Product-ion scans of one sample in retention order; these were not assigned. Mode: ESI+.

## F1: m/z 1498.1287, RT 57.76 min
             m/z    intensité [%]
        721.6515              100
        722.7507               87
       1137.2517               85
        776.7426               74
       1126.1584               53
        775.7010               48
        720.6769               44
       1138.0863               40
       1139.0072               38
        777.7009               37

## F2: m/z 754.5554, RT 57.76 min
             m/z    intensité [%]
        390.3026              100
        391.3055               71
        389.2993               52
        365.2594               18
        364.2569               16
        366.2618                8
        695.4875                7
         95.0842                5
        267.2830                4
        266.2803                4

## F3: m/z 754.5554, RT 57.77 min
             m/z    intensité [%]
        735.6713              100
        364.3185               84
        365.3589               35
        695.4734               29
        655.6903               28
        736.6096               28
        694.5968               23
        513.4755               12
        389.4453               11
        465.3639               11

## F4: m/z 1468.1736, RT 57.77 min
             m/z    intensité [%]
        747.6074              100
        721.6536               92
        720.6012               69
        746.6520               60
        722.6985               59
        748.7065               51
        761.7638               14
        760.7621               13
        735.7312               12
        745.6808               11

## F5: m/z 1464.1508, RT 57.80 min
             m/z    intensité [%]
        720.6542              100
        744.6567               76
        718.6013               15
        758.7112               14
        746.6167               12
        745.6339               12
        719.5896               11
        927.6831               10
        734.7205               10
        903.8033                6

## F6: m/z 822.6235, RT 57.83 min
             m/z    intensité [%]
        763.5906              100
        184.0328               95
        639.6212               20
        508.5503               13
        184.9964               10
        502.2275                8
        554.7729                7
        537.6190                4
        538.7719                4
        622.9121                4

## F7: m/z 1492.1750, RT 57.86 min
             m/z    intensité [%]
        746.6775              100
        747.6663               45
        745.7277               31
        744.6611               24
        760.7060               14
        721.6650               12
        720.6725               12
        771.6669               11
        748.6570                9
        770.6536                8

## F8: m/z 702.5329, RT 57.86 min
             m/z    intensité [%]
        339.2844              100
        313.2692               26
        364.2562               15
        266.2804               10
         95.0843                5
        109.0997                4
        121.0995                4
        135.1149                4
        265.2487                4
         97.0999                4

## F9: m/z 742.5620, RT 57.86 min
             m/z    intensité [%]
        683.4877              100
        537.5156               43
        184.0703               30
        146.9795               30
        742.5599               23
        559.4970               13
        682.4694                2

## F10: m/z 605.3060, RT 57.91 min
             m/z    intensité [%]
        279.1104              100
        271.2016               55
        605.3059               37
        335.1724               35
        215.1397               28
        223.0483               28
        297.1205               15
        213.1604               12
        159.0780               11
        343.0810               10

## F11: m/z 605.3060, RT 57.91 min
             m/z    intensité [%]
        335.1533              100
        549.2168               96
        279.0546               96
        493.1946               52
        271.1670               33
        297.0502               33
        241.0214               26
        223.0679               19
        437.1546               15
        353.2682               14

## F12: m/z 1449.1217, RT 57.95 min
             m/z    intensité [%]
        746.8409              100
        929.8894               49
        747.7260               28
        927.5305               16
       1265.9600               14
        518.8479               12
        968.7753               12
        821.5034               12
        745.7327               10
        968.1570                8

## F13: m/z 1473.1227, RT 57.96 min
             m/z    intensité [%]
        748.9226              100
       1112.4750               95
        750.8055               45
        769.6469               42
        723.8948               39
        727.9811               33
        720.4578               30
        931.6431               30
        724.5656               28
        770.6819               27

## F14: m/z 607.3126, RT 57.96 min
             m/z    intensité [%]
        280.1137              100
        279.1105               83
        281.1161               57
        223.0484               39
        224.0519               31
        607.3129               24
        298.1247               17
        297.1206               13
        147.1147               12
        225.0522               11

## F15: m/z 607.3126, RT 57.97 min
             m/z    intensité [%]
        551.3477              100
        495.2045               79
        280.0780               75
        279.0695               63
        281.0916               51
        336.1566               43
        494.2823               35
        241.0078               29
        242.0161               26
        298.1649               25

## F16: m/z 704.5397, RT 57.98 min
             m/z    intensité [%]
        340.2879              100
        341.2913               62
        339.2846               58
        184.0706               25
        365.2596               13
        364.2566                9
        366.2619                7
        314.2731                7
        267.2840                6
        266.2801                5

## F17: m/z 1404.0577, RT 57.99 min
             m/z    intensité [%]
        702.6237              100
        364.3291               35
        924.8105               15
       1024.9941                9
       1385.5021                9
        701.2859                6
        561.7784                5
        339.3243                4
        900.3923                3
       1163.8123                3

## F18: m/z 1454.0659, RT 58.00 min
             m/z    intensité [%]
        720.6668              100
        733.7236               39
        721.7423               37
        732.6764               33
        747.7618               25
        746.7273               22
        706.6871               20
        734.6721               20
        707.6692               17
        735.6586               11

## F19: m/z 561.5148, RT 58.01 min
             m/z    intensité [%]
         95.0842              100
        279.2640               81
        121.0994               65
         93.0686               58
        109.0997               56
        135.1148               45
         97.0635               44
        107.0839               43
         97.0998               36
        123.1151               22

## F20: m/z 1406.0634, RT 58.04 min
             m/z    intensité [%]
        703.5859              100
        702.5717               84
        925.8755               61
        926.8530               53
        704.7385               47
        364.2897               47
       1153.5604               45
        365.3125               29
       1154.5664               29
        801.3671               23

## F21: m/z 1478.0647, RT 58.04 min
             m/z    intensité [%]
        746.6533              100
        732.6526               49
        758.6675               21
        720.7976               19
        760.7716               16
        776.7617               16
        718.6190               15
        772.6750               11
        915.8589                8
       1419.2190                8

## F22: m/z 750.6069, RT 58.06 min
             m/z    intensité [%]
        184.0704              100
        186.0747               49
        185.0740               45
        187.0783               10
        124.9978                3
        188.0793                2
        104.1055                1

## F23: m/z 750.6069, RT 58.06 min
             m/z    intensité [%]
        183.9864              100
        185.0809               40
        185.9854               32
        390.1671                9
        187.0666                8
        707.5745                5
        364.3173                5
        387.3354                3
        732.7964                3
        708.5750                2

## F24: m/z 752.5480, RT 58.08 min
             m/z    intensité [%]
        364.2476              100
        389.3122               40
        734.6443               19
        390.2768               13
        392.3838               12
        363.3635                6
        611.6816                3
        266.2459                3
        361.3922                2

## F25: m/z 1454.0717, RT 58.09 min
             m/z    intensité [%]
        184.0702              100
       1298.0219               21
        185.0728               13
        186.0730                7
       1337.4091                6
        661.0463                6
        154.8283                6
        605.9286                6
        746.4496                5
        362.0099                5

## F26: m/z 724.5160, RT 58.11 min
             m/z    intensité [%]
        681.4718              100
        184.0703               92
        164.0058               72
        185.0739               36
        186.0746               33
        120.9643               31
        561.5148               25
        724.5130               23
        279.2641               21
        583.4963               20

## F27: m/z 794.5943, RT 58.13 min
             m/z    intensité [%]
        184.0111              100
        735.6255               18
        526.3403               13
        653.7098               10
        508.3177                2
        776.7512                1

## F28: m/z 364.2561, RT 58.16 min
             m/z    intensité [%]
        267.3055              100
        238.2599               27
        284.3208               10

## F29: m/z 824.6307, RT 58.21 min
             m/z    intensité [%]
        184.1218              100
        765.5200               36
        781.4758               34
        641.5553               32
        185.0201               28
        780.3109               20
        802.4618               17
        440.4837               14
        760.6394               12
        456.5196               12

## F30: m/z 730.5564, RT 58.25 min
             m/z    intensité [%]
        340.2875              100
        339.2839               65
        341.2908               62
        184.0703               61
        391.2739               18
        390.2715               10
        392.2760                9
        293.2980                4
        292.2952                3
        311.3078                2

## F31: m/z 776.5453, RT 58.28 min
             m/z    intensité [%]
        184.0704              100
        385.2681               30
        185.0740               27
        186.0748               18
        294.3107                7
        733.4993                6
        613.5493                5
        392.2851                5
        635.5287                4
        107.0846                3

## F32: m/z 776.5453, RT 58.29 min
             m/z    intensité [%]
        392.3636              100
        733.6261               32
        385.3775               25
        596.4561               15
        183.9967               12
        185.1021                9
        758.7896                8
        171.0843                6
        185.9644                2

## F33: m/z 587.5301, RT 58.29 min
             m/z    intensité [%]
         95.0842              100
        109.0996               71
        121.0993               64
        135.1148               40
         93.0686               34
        107.0840               34
        305.2794               33
        587.5327               33
        119.0839               33
        133.0993               32

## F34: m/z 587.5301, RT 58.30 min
             m/z    intensité [%]
        570.6633              100
        569.6389               68
        333.3658               67
        305.3805               38
        289.2279               28
        394.4671               26
        175.1546               25
        557.5374               25
        147.1410               21
        302.2722               19

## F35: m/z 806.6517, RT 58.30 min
             m/z    intensité [%]
        626.7029              100
        644.7532               64
        627.7751               34
        550.2047               33
        747.6831               29
        184.0965               28
        746.8772               23
        788.7263               23
        623.7829               23
        598.5795               15

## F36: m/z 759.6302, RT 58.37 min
             m/z    intensité [%]
        183.9991              100
        295.3698               23
        741.8525               22
        522.4642               14
        635.6122               12
        521.7396                8
        292.2795                8
        618.4133                7

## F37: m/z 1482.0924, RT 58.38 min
             m/z    intensité [%]
        734.6382              100
       1482.0883               66
        747.7677               58
        746.8129               45
        722.1495               39
        761.6399               35
        735.8179               34
        760.7825               24
        749.6835               17
        722.9098               17

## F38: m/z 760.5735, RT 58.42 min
             m/z    intensité [%]
        183.9736              100
        198.9664               16
        752.9976               15
        184.8678               11
        744.6246                8
        343.2321                8
        292.1842                7
        498.5760                7
        639.6379                6
        365.1306                4

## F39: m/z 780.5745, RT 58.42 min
             m/z    intensité [%]
        600.6062              100
        639.6013               82
        618.6484               53
        721.6393               22
        588.6332                6
        602.6068                6
        762.7449                5
        392.2765                4
        646.9713                4
        469.3631                4

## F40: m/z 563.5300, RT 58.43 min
             m/z    intensité [%]
         97.0999              100
         95.0843               56
        111.1153               43
        109.0997               35
        121.0994               24
        135.1149               19
        123.1152               12
        149.1303               10
         93.0686                9
        107.0843                9

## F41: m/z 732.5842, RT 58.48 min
             m/z    intensité [%]
        634.6581              100
        633.7656               15
        464.3772               13
        635.8271               12
        612.6455               11
        463.2713                9
        184.2085                7
        177.0768                5
        697.5355                4
        544.5155                3

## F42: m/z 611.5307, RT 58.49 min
             m/z    intensité [%]
        307.2949              100
         95.0842               98
        121.0993               67
         93.0686               61
        109.0997               59
        611.5273               54
        107.0840               52
        283.2585               50
        284.2620               48
         91.0529               44

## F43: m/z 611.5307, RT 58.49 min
             m/z    intensité [%]
        307.2403              100
        593.6381               37
        537.5168               19
        285.2082               19
        519.6932               18
        283.2947               16
        269.2638               13
        305.2364                9
        303.2902                8
        527.6169                7

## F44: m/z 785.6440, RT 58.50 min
             m/z    intensité [%]
        184.0495              100
        726.7319               54
        489.3489               33
        767.7896               18
        185.1979               15
        662.6216               15
        644.7076               13
        597.4114               10
        602.5396                9
        507.3230                6

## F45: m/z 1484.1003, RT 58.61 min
             m/z    intensité [%]
        720.7168              100
        735.8008               44
       1321.8909               43
       1464.9725               42
        749.7706               40
       1424.4165               38
        737.6305               28
        722.9323               27
        751.3328               24
        760.6079               24

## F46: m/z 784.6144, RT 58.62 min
             m/z    intensité [%]
        183.9963              100
        725.6331               68
        488.2635               45
        487.4550               18
        660.7836               15
        661.5986               10
        601.7938               10
        460.1614                9
        520.3283                7
        485.3506                7

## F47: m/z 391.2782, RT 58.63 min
             m/z    intensité [%]
        294.3693              100
        293.2259               13
        166.1958                4
        231.1017                3
        171.0297                3
        186.0922                3
        141.0937                2
        375.8876                2
        164.0793                2
        268.9670                2

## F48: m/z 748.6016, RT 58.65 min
             m/z    intensité [%]
        184.0278              100
        185.0204               29
        186.1295               12
        483.5613                2

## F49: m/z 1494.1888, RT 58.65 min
             m/z    intensité [%]
        747.6520              100
        746.6798               89
        748.6274               24
        761.6567               18
        760.6404               15
        773.6234               10
        772.6412                8
        721.6284                8
        930.6760                8
        720.6253                7

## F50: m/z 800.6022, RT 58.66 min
             m/z    intensité [%]
        757.5581              100
        184.0431               53
        659.6727               19
        414.4581               10
        637.7850                7
        758.7400                5
        615.9790                5
        185.0911                4
        676.5492                4
        440.4191                4

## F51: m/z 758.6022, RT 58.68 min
             m/z    intensité [%]
        183.9693              100
        635.6569               60
        294.3280               30
        634.3109               21
        295.2634               13
        613.6383               11
        660.6425               10
        699.6364                8
        617.6259                7
        292.2377                7

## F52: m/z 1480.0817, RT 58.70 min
             m/z    intensité [%]
        752.6833              100
        746.6649               53
        728.5962               50
        734.6235               38
        392.3383               36
        760.5479               22
        720.6603               21
        390.3288               18
        978.9668               18
       1000.9086               16

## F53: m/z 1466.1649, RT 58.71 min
             m/z    intensité [%]
        746.6382              100
        720.6431               90
        747.6400               16
        760.6796               16
        734.7305               14
        719.6575                9
        929.6899                8
        903.5164                8
        718.5912                7
       1407.2880                7

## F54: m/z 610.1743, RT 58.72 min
             m/z    intensité [%]
        355.0650              100
        285.0058               39
        221.0812               34
        299.0575               22
        149.0428               21
        281.0472               19
        239.0915               15
        400.9789               15
        415.0312                9
        418.9890                8

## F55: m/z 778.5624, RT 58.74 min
             m/z    intensité [%]
        387.2837              100
        392.2866               20
        294.3111               12
         95.0842                9
        361.2679                8
         91.0531                7
        119.0839                7
         93.0686                7
        121.0994                6
        107.0840                6

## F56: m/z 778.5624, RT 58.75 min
             m/z    intensité [%]
        392.2921              100
        387.2905               46
        760.6255               28
        418.3688               25
        637.6509                8
        361.3324                5
        390.3482                4
        364.3787                3
        393.2376                3
        415.4030                2

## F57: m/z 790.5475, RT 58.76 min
             m/z    intensité [%]
        667.6542              100
        343.1428               90
        649.6652               59
        772.6256               52
        692.4446               48
        636.5052               47
        605.7024               39
        184.9593               39
        183.9690               38
        777.5820               16

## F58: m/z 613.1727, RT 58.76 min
             m/z    intensité [%]
        358.0630              100
        357.0627               96
        356.0656               91
        355.0649               40
        221.0809               27
        149.0426               19
        222.0812               19
        418.0289               15
        223.0771               14
        300.0575               13

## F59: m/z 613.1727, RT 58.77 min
             m/z    intensité [%]
        356.1281              100
        357.1383               87
        355.0361               45
        358.1848               44
        269.3198               26
        159.1233               21
        536.7294               17
        280.9770               14
        283.2081               14
        597.4838               13

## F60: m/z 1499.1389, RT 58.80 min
             m/z    intensité [%]
        746.7688              100
        747.6544               97
        796.8101               87
        629.6080               73
        770.7990               62
        721.6232               58
       1138.4952               45
        768.5779               44
        630.5333               44
        797.8677               44

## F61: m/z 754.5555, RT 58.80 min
             m/z    intensité [%]
        362.2717              100
        361.2684               58
        363.2750               56
        393.2901               46
        365.2999               43
        295.3142               40
        119.0839               37
        294.3113               35
         95.0843               35
         91.0530               31

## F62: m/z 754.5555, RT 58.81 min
             m/z    intensité [%]
        393.3662              100
        392.3121               77
        394.3389               59
        613.6430               44
        736.6434               38
        362.3564               34
        735.6038               21
        361.3401               20
        390.2906               19
        363.4097               13

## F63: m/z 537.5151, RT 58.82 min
             m/z    intensité [%]
        282.2745              100
         95.0842               69
        109.0996               41
         97.0998               23
        149.0422               23
        300.0581               20
        281.2914               17
        123.1149               16
        282.0473               15
        281.0474               14

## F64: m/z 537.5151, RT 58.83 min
             m/z    intensité [%]
        281.2591              100
        225.1339               68
        297.3174               67
        169.2034               41
        127.0009               30
        263.2373               19
        239.2477               17
        141.1561               16
        521.5017               13
        123.1667               12

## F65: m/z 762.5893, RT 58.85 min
             m/z    intensité [%]
        184.0906              100
        639.7751               20
        584.6812               13
        602.8890               11
        185.0935                7
        747.8052                5

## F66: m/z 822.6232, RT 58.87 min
             m/z    intensité [%]
        184.0146              100
        763.7285               13
        639.6643                9
        347.4175                4
        681.5868                2
        536.4902                2
        569.2035                1

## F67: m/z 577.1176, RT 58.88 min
             m/z    intensité [%]
        264.2875              100
        558.6295               48
        489.2172               44
        355.0918               43
        281.1364               28
        221.1737               19
        415.1848               19
        515.3082               18
        265.2346               18
        123.1130               17

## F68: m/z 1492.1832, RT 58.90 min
             m/z    intensité [%]
        746.6804              100
        760.7056               16
        772.6842               14
        720.6342               12
        929.7335                9
        747.6499                9
        745.7960                5
       1433.2926                4
        744.6707                3
        761.6915                2

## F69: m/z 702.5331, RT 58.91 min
             m/z    intensité [%]
        364.2635              100
        339.3053               27
        684.6381               15
        392.3405                9
        390.2911                4
        311.3084                2

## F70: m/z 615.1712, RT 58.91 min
             m/z    intensité [%]
        358.0626              100
        357.0628               64
        359.0605               58
        360.0603               46
        356.0657               29
        223.0772               29
        287.0023               23
        149.0426               20
        288.0030               19
        302.0548               18

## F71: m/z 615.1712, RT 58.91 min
             m/z    intensité [%]
        358.0524              100
        359.0440               68
        357.0835               60
        360.0608               55
        356.0656               25
        582.2411               13
        598.1089                9
        355.0615                8
        374.1756                6
        284.0980                5

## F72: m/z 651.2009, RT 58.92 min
             m/z    intensité [%]
        633.8462              100
        632.7072               65
        321.3712               10

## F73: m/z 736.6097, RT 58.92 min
             m/z    intensité [%]
        612.5624              100
        589.7028               37
        736.6038               33
        590.6777               27
        611.5410               15
        183.9460               14
        591.6267               10
        640.1926                7
        681.5198                6
        629.8505                6

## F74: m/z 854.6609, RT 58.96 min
             m/z    intensité [%]
        795.6278              100
        796.8855               92
        845.6219               62
        669.4465               59
        753.6360               50
        671.3381               39
        713.5205               37
        827.9429               36
        769.6127               34
        837.8473               33

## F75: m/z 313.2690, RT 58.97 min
             m/z    intensité [%]
        313.2691              100
         95.0843               59
        109.0997               35
        257.2436               23
         97.0999               18
        123.1152               15
        103.0740               11
        239.2337                4
        117.0894                4
        137.1303                4

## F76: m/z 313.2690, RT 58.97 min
             m/z    intensité [%]
        257.2079              100
        239.1864               85
        109.0878               22
        123.0618               15
        221.2423               11
        137.0922               11
         97.0833                8
        258.0169                5
        139.1673                4
        151.1922                4

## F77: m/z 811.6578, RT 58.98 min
             m/z    intensité [%]
        752.5382              100
        628.5913               18
        487.2829               14
        184.0516                6
        793.5458                5
        486.2890                4
        753.7469                4
        754.7826                3
        488.2798                2
        637.4551                2

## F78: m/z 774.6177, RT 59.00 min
             m/z    intensité [%]
        183.9941              100
        731.5328               25
        185.0029               25
        186.0091                9
        633.5476                6
        414.3171                3
        651.7065                2
        509.5406                1
        481.2392                1

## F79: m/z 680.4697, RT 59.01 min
             m/z    intensité [%]
        662.6310              100
        663.4741               58
        309.2621               41
        539.8024               37
        325.2688               30
        528.4473               21
        619.6793               18
        630.5391               17
        628.4442               16
        624.5195               14

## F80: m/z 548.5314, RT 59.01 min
             m/z    intensité [%]
        264.2646              100
        282.2749               20
        252.2650               13
        284.2905                2
        548.5321                2
        530.5217                1

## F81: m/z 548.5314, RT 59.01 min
             m/z    intensité [%]
        264.2331              100
        530.5802               93
        282.2694               14
        518.6605               12
        284.3290               11
        531.5552                6
        512.2924                4
        519.3845                4
        266.0464                3
        163.1004                3

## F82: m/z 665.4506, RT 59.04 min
             m/z    intensité [%]
        497.2647              100
        496.2619               72
        553.3258               61
        552.3225               23
        441.2029               16
        440.1993               14
        495.2575               12
        609.3877               10
        439.1971                3
        608.3765                2

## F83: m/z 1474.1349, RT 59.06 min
             m/z    intensité [%]
        605.5627              100
        746.6059               72
        728.6078               47
        392.2853               16
        997.0026               16
        754.9872                6
       1333.2566                6
        337.3079                4
        744.6334                3
        770.2166                3

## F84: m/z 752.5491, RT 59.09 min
             m/z    intensité [%]
        392.3296              100
        361.2943               26
        734.5947               14
        611.6050                3
        364.2883                3
        484.2858                1
        389.3372                1
        708.5702                1

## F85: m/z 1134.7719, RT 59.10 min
             m/z    intensité [%]
       1116.9401              100
        630.7344               65
        647.6636               29
        688.3115               27
        972.7706               22
       1046.6720               20
        711.7881               19
        470.5479               17
       1130.0417               12
        618.5310               12

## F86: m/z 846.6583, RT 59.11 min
             m/z    intensité [%]
        787.5928              100
        183.9828               31
        464.4243               15
        786.7184               13
        562.2714                7
        705.5496                7
        788.5259                6
        564.4020                5
        552.4519                3
        565.7231                3

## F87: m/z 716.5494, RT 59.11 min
             m/z    intensité [%]
        339.2845              100
        378.2714               16
        184.0705               15
        280.2960                9
         95.0843                4
        135.1149                4
        265.2487                4
        121.0995                4
         97.0999                3
        109.0997                3

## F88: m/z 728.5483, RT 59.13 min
             m/z    intensité [%]
        337.2689              100
        339.2841               26
        392.2867               18
        365.2997               17
        294.3113                8
         95.0843                6
        109.0997                5
        390.2712                4
        121.0995                4
        364.2558                4

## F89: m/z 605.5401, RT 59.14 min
             m/z    intensité [%]
        605.5411              100
         95.0843               44
        109.0996               30
         97.0999               24
        265.2486               20
        135.1148               18
        121.0994               17
        123.1151               16
        111.1152               15
        149.1302                9

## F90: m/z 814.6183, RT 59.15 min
             m/z    intensité [%]
        183.9914              100
        814.6226               21
        796.8026                6
        480.5211                4
        367.2335                3
        532.5781                3
        504.4126                1

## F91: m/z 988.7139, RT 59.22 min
             m/z    intensité [%]
        970.8665              100
        826.6941               85
        607.8826               41
        794.3842               26
        885.4434               24
        737.4645               19

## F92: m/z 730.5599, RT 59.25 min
             m/z    intensité [%]
        184.0704              100
        338.2720               62
        589.5458               61
        337.2690               38
        339.2758               36
        340.2889               21
        366.3029               18
        367.3053               14
        341.2897               11
        365.2993               11

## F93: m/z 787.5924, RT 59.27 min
             m/z    intensité [%]
        184.0047              100
        184.9650               48
        489.4288               22
        728.6406               20
        523.6931               20
        662.6373               12
        664.5312                9
        771.2239                6
        503.4494                6
        147.1109                5

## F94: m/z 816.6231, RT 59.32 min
             m/z    intensité [%]
        183.9729              100
        185.0508               27
        757.5698               13
        186.0670               10
        631.6568                6
        693.5795                4
        633.6606                4
        718.7513                3
        551.5027                3
        773.4990                3

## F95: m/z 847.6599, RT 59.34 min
             m/z    intensité [%]
        183.9920              100
        789.6636               15
        830.8375                9
        665.7201                3
        750.7694                3
        693.5164                2
        668.6862                2
        815.6987                2
        610.4918                2
        687.5920                2

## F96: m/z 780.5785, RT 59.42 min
             m/z    intensité [%]
        721.5487              100
        639.6791               82
        722.3481                3
        394.2214                3
        464.3548                2
        388.2651                2
        698.6094                2
        184.1016                2
        476.4113                2
        575.7567                1

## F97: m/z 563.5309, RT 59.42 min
             m/z    intensité [%]
         97.0999              100
        563.5311               98
        111.1153               50
         95.0842               46
        109.0998               33
        265.2487               32
        135.1144               25
        121.0993               25
        247.2381               24
        323.2886               23

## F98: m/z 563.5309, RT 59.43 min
             m/z    intensité [%]
        281.2393              100
        563.5248               39
        323.3343               33
        307.2122               32
        289.3341               25
        263.3089               22
        155.1704               19
        169.1928               16
        321.2596               14
        265.1793               12

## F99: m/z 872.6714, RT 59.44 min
             m/z    intensité [%]
        853.7833              100
        464.4306               83
        854.7729               79
        862.9769               79
        563.7236               45
        631.4752               43
        309.9798               40
        491.2964               32
        490.2502               25

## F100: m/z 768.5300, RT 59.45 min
             m/z    intensité [%]
        709.5533              100
        725.5599               52
        627.5916               14
        645.6129                5
        588.7087                4
        164.0288                3
        605.6844                3
        750.4847                2
        606.7849                2
        441.3040                2

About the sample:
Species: Homo sapiens
Acquired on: LTQ Orbitrap Velos
Preparation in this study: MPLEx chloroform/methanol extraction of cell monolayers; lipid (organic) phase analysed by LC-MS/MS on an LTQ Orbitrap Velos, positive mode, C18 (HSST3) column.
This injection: extract: MPLEx chloroform/methanol, organic phase (lipids); strain: Calu-3; material: cultured lung cells, lipid extract; method: lipidomics LC-MS/MS, positive mode, C18 column, LTQ Orbitrap Velos; treatment: pandemic H1N1 influenza virus (Cal04); time: 48 h
Title: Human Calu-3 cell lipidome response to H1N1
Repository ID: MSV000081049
